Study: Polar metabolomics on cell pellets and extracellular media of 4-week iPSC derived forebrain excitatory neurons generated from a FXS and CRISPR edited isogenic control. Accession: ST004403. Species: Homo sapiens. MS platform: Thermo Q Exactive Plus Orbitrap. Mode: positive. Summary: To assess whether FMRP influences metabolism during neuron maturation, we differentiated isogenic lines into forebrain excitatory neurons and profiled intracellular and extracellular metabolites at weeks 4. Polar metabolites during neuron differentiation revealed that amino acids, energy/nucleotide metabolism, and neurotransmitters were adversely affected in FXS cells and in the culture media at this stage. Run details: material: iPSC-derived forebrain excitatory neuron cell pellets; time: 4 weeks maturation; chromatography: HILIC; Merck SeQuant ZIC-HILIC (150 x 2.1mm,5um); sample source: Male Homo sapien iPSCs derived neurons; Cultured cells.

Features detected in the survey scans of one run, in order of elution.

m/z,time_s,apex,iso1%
209.154,949,5.5e4,-
159.077,949,3.9e4,-
209.139,951,7.6e4,-
195.113,951,4.8e4,-
167.090,951,4.6e4,-
173.117,951,3.8e4,-
144.982,952,8.6e5,5
244.902,952,8.6e4,-
75.094,952,6.9e4,-
97.065,952,5.3e4,-
117.139,952,4.8e4,-
195.088,952,4.7e4,-
135.117,952,4.7e4,-
133.076,952,4.5e4,-
273.960,952,3.7e4,-
225.196,952,3.6e4,-
75.064,952,3.5e4,-
170.081,952,3.4e4,-
115.076,952,3.3e4,-
264.889,954,6.5e4,-
215.158,954,5.6e4,-
383.217,954,5.3e4,-
108.045,955,6.1e4,-
216.123,955,4.8e4,-
197.092,955,4.4e4,-
416.373,957,4.1e5,-
220.133,957,9.6e4,-
284.961,957,6.8e4,-
81.070,957,6.6e4,-
268.212,957,6.3e4,-
127.123,957,6.1e4,-
279.102,957,5.9e4,-
106.051,957,5.8e4,-
144.077,957,4.9e4,-
94.046,957,4.9e4,-
212.085,957,4.8e4,-
193.123,957,4.6e4,-
185.184,957,4.0e4,-
224.164,957,3.7e4,-
296.926,958,1.0e5,-
